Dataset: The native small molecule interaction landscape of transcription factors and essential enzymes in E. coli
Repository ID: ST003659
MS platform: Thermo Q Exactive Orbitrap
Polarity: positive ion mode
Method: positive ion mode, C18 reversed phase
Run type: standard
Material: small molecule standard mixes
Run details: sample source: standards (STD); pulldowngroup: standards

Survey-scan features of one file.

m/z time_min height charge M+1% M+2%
654.258 7.45 7.7e5 1 25 -
536.165 7.45 6.8e5 1 44 28
226.951 7.45 5.2e5 - - -
679.510 7.45 4.6e5 - - -
365.321 7.45 3.2e5 1 33 -
315.308 7.45 2.9e5 1 22 -
329.323 7.47 6.2e6 1 22 3
639.629 7.47 2.9e6 1 51 14
309.297 7.47 3.8e5 1 26 -
581.525 7.47 2.7e5 1 34 -
481.473 7.64 8.3e5 1 33 -
385.346 7.66 1.5e6 1 29 -
367.336 7.66 3.5e5 1 29 -
399.347 7.67 7.0e5 - - -
641.303 7.71 1.0e7 1 29 5
646.258 7.71 3.6e6 1 29 5
299.294 7.71 2.8e5 1 18 -
510.311 7.73 4.2e5 1 35 -
625.381 7.74 2.0e6 1 44 10
647.363 7.74 3.4e5 1 44 -
550.217 7.76 4.6e6 1 51 31
533.191 7.76 4.1e5 1 49 28
555.173 7.76 4.0e5 1 54 33
579.533 7.76 2.9e5 1 49 -
427.378 7.76 2.7e5 - - -
619.527 7.78 3.4e5 1 41 -
610.184 7.79 9.4e5 1 52 38
660.308 7.85 4.7e6 1 27 4
682.290 7.85 2.5e6 1 28 4
970.613 7.85 4.8e5 1 51 17
371.370 7.98 4.3e5 1 28 -
365.321 8.02 5.0e5 - - -
509.504 8.09 7.1e6 1 37 7
531.486 8.09 2.0e6 1 35 6
684.203 8.10 4.8e5 1 62 48
554.562 8.10 3.1e5 1 37 -
624.236 8.12 1.9e6 1 56 39
669.334 8.17 7.2e6 1 30 6
674.290 8.17 2.9e6 1 29 7
663.453 8.29 1.8e8 1 46 11
685.435 8.29 3.2e7 1 47 12
694.495 8.29 3.6e6 1 48 12
680.479 8.29 1.5e6 1 50 15
763.378 8.29 1.2e6 1 52 41
383.140 8.29 3.0e5 - - -
708.511 8.31 1.2e7 1 48 12
750.558 8.31 8.6e6 1 50 14
721.506 8.31 5.4e6 1 46 12
764.573 8.31 4.9e6 1 55 15
736.542 8.31 4.5e6 1 54 15
973.758 8.31 3.2e6 1 64 29
607.390 8.31 2.7e6 1 38 8
731.490 8.31 8.4e5 1 56 15
742.495 8.31 7.5e5 1 50 11
790.401 8.31 7.1e5 1 52 16
327.077 8.31 6.7e5 1 22 -
836.408 8.31 3.1e5 1 55 -
311.312 8.33 8.3e5 1 24 -
701.409 8.33 2.9e5 1 53 -
523.519 8.36 7.1e5 1 35 7
365.320 8.36 6.4e5 1 28 -
512.503 8.46 4.5e5 1 37 -
328.339 8.51 5.3e5 - - -
698.255 8.51 4.1e5 1 69 48
653.644 8.51 2.6e5 - - -
537.535 8.67 1.3e8 1 37 7
559.517 8.67 3.8e7 1 37 7
582.593 8.67 6.7e6 1 41 9
282.278 8.67 3.3e6 1 19 2
595.587 8.67 2.3e6 1 40 9
281.294 8.67 7.7e5 1 19 -
637.459 8.67 5.0e5 1 39 14
610.624 8.68 1.7e6 1 42 9
568.577 8.68 3.8e5 1 41 -
624.641 8.68 3.2e5 1 43 -
697.365 8.74 1.9e6 1 33 6
702.320 8.75 7.7e5 1 33 7
563.551 8.84 3.2e5 1 41 -
551.551 9.01 1.4e6 1 39 9
573.533 9.01 4.5e5 1 38 -
621.630 9.14 4.3e5 1 45 -
837.522 9.16 4.4e5 1 44 -
565.567 9.42 8.1e7 1 40 8
587.548 9.42 3.4e7 1 40 8
610.624 9.42 7.8e6 1 42 9
623.619 9.42 3.2e6 1 39 10
638.655 9.42 2.0e6 1 45 10
282.278 9.42 1.1e6 1 25 -
310.309 9.42 8.2e5 1 27 -
665.491 9.42 3.2e5 1 46 23
596.609 9.44 6.6e5 1 43 9
652.671 9.44 5.8e5 1 49 10
692.515 9.44 3.0e5 1 61 -
281.294 9.44 3.0e5 1 17 -
725.396 9.49 3.3e5 1 36 -
647.558 9.49 3.1e5 1 46 -
591.496 9.59 3.1e5 1 38 -
